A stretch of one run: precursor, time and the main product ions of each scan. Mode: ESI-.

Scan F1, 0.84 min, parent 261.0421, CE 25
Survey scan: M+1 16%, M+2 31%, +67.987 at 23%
#m/z, relative abundance
203.083, 100
261.043, 46
225.065, 9
203.053, 5
116.050, 3
115.020, 3
159.092, 3
203.034, 2
215.078, 2
112.985, 2
92.927, 1
102.956, 1
169.062, 1

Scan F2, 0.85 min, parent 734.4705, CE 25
#m/z, relative abundance
102.956, 100
112.985, 52
104.953, 46
92.927, 38
94.924, 37
240.930, 31
442.894, 31
220.872, 30
90.996, 29
75.938, 29

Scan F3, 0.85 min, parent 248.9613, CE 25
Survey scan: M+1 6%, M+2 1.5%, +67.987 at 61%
#m/z, relative abundance
112.985, 100
154.974, 8
181.070, 4
181.051, 4
203.083, 2
180.973, 2
152.978, 1
203.052, 1

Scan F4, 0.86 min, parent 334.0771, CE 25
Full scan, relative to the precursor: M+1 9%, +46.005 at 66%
#m/z, relative abundance
112.985, 100
198.075, 15
130.087, 9
113.988, 3
193.053, 3
130.062, 2
192.049, 2
198.050, 2

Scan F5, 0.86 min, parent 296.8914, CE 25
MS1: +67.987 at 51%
#m/z, relative abundance
92.927, 100
102.956, 50
160.915, 6
112.985, 3
228.903, 2
215.769, 2
128.036, 2
275.036, 1
133.109, 1

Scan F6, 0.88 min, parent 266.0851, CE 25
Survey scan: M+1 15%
#m/z, relative abundance
266.085, 100
115.020, 68
119.034, 14
134.047, 11
101.024, 8
198.075, 6
130.087, 5
131.037, 5
112.985, 5
89.024, 3
100.040, 3
160.041, 3
113.988, 2
130.062, 2
132.045, 2
114.024, 2
180.066, 1
198.050, 1
142.050, 1
220.082, 1
150.056, 1

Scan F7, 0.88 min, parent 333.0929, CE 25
#m/z, relative abundance
112.985, 100
192.049, 21
180.973, 7
129.055, 2
89.024, 2
171.060, 2
197.043, 2
180.066, 1

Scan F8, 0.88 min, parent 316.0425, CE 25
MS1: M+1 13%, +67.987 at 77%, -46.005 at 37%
#m/z, relative abundance
248.055, 100
180.067, 86
202.049, 70
112.985, 32
270.037, 20
89.024, 11
184.055, 10
164.072, 8
204.067, 7
214.061, 7
220.060, 5
232.060, 4
204.086, 4
90.028, 3
129.055, 3
94.924, 2

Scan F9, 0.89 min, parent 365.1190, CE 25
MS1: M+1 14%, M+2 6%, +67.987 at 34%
#m/z, relative abundance
169.098, 100
287.141, 100
255.115, 38
112.985, 31
149.061, 30
114.037, 24
250.054, 11
365.118, 11
174.056, 10
158.028, 8
132.012, 8
211.124, 7
271.077, 6
117.034, 5
92.927, 5
156.030, 5
137.071, 4
128.959, 4
93.034, 3
206.082, 2
84.008, 2
301.907, 2
109.077, 2
139.085, 2
230.056, 2

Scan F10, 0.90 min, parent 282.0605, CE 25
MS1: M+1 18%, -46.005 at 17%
#m/z, relative abundance
112.985, 100
150.041, 19
214.049, 15
130.086, 9
176.035, 5
198.074, 5
163.982, 3
153.103, 3

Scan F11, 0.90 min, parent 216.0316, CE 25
#m/z, relative abundance
148.043, 100
216.031, 6
89.024, 4
104.035, 4
130.088, 2
100.040, 2
170.070, 1
170.123, 1
88.040, 1

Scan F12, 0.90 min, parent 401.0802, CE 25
#m/z, relative abundance
112.985, 100
192.049, 38
180.973, 14
248.962, 7
171.059, 3
289.103, 2
401.085, 1
301.941, 1
206.262, 1
89.024, 1

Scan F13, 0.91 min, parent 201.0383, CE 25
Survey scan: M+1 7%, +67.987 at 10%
#m/z, relative abundance
89.024, 100
201.039, 10
118.050, 1

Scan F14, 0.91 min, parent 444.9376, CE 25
#m/z, relative abundance
157.012, 100
288.081, 85
287.073, 76
93.034, 55
271.077, 31
89.024, 20
112.985, 18
259.076, 13
245.062, 11
225.000, 9
192.049, 7
104.953, 5
180.973, 4
292.987, 4
217.022, 3
240.928, 3
228.824, 2
275.977, 2

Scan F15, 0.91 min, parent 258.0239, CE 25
#m/z, relative abundance
258.024, 100
168.066, 61
89.024, 21
150.056, 8
166.051, 2
190.054, 2
197.995, 1
248.825, 1
155.946, 1
98.112, 1
101.134, 1

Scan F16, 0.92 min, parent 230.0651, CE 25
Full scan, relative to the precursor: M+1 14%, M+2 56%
#m/z, relative abundance
118.050, 100
89.024, 34
230.068, 17
186.039, 5
186.056, 2
165.825, 1
168.082, 1
162.040, 1
217.907, 1

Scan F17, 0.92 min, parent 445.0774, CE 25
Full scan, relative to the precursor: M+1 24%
#m/z, relative abundance
445.077, 100
157.012, 79
288.080, 63
287.073, 63
93.034, 43
271.077, 26
89.024, 21
259.077, 15
112.985, 14
245.062, 10
225.000, 6
292.987, 5
192.049, 5
180.973, 3
287.109, 3
104.953, 2
170.112, 2
104.902, 2

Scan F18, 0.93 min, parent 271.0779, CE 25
#m/z, relative abundance
271.077, 100
203.083, 33
89.024, 10
225.065, 9
118.050, 2
102.956, 2
159.092, 1
116.050, 1
126.905, 1
181.073, 1

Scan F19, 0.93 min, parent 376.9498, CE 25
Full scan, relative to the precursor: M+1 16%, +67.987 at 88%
#m/z, relative abundance
157.012, 100
89.024, 27
316.929, 26
112.985, 17
213.755, 6
358.978, 5
104.953, 3
225.000, 3
301.945, 3
336.037, 2

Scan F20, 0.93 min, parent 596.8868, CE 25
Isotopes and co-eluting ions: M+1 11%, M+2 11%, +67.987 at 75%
#m/z, relative abundance
157.012, 100
112.985, 24
292.988, 23
224.999, 18
89.024, 14
248.961, 13
214.147, 12
180.973, 6
146.982, 6
395.743, 5
380.814, 5
229.279, 5
360.976, 5
182.203, 4

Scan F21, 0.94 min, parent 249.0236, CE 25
#m/z, relative abundance
112.985, 100
249.023, 91
79.957, 48
155.988, 36
108.021, 21
203.083, 5
181.051, 5
181.070, 5
185.062, 4
180.973, 2
93.034, 1

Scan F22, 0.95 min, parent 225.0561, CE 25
#m/z, relative abundance
225.056, 100
89.024, 43
157.012, 26
112.985, 10
181.066, 9
131.012, 9
179.056, 4
101.024, 3
119.034, 3
113.023, 3
163.112, 2
130.066, 2
180.058, 1
216.108, 1
108.021, 1
126.904, 1
181.135, 1
181.158, 1
129.058, 1
161.046, 1

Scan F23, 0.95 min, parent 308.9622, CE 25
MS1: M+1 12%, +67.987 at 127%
#m/z, relative abundance
157.012, 100
89.024, 94
104.953, 14
112.985, 12
214.060, 9
225.065, 6
228.214, 4
301.948, 4
119.155, 3

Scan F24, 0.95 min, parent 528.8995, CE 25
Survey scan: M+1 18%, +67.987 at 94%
#m/z, relative abundance
157.012, 100
112.985, 22
89.024, 15
225.000, 15
292.989, 12
180.973, 9
216.880, 7
385.336, 5
250.912, 4
104.953, 4

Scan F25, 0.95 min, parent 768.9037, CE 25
#m/z, relative abundance
201.038, 100
157.012, 81
112.985, 81
250.731, 44
89.024, 37
204.905, 35
146.984, 34
108.012, 34

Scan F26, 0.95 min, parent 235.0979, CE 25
#m/z, relative abundance
235.100, 100
191.108, 17
163.127, 9

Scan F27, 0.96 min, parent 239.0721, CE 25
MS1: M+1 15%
#m/z, relative abundance
239.072, 100
102.956, 53
195.081, 18
145.029, 9
93.034, 9
214.146, 8
196.994, 7
195.139, 7
126.904, 6
112.985, 5
221.061, 4
183.069, 4
181.051, 3
119.049, 2
217.242, 2
235.282, 2

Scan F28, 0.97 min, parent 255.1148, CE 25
#m/z, relative abundance
102.956, 100
135.045, 24
121.029, 18
93.034, 17
112.985, 13
211.115, 12
186.929, 10
237.092, 10
216.848, 9
109.029, 7
179.966, 6
150.192, 6
152.111, 5

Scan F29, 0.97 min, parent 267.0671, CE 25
#m/z, relative abundance
112.985, 100
216.794, 29
115.021, 27
223.078, 24
135.044, 20
166.982, 16
130.930, 16
119.050, 15
223.038, 15
135.031, 14
145.818, 13
176.938, 12

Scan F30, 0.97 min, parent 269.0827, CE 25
#m/z, relative abundance
89.024, 100
269.085, 25
201.038, 10
251.072, 9
93.034, 7
126.904, 4
157.012, 2
81.057, 2

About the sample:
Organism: Homo sapiens
MS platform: ABI Sciex 6600 TripleTOF
Sample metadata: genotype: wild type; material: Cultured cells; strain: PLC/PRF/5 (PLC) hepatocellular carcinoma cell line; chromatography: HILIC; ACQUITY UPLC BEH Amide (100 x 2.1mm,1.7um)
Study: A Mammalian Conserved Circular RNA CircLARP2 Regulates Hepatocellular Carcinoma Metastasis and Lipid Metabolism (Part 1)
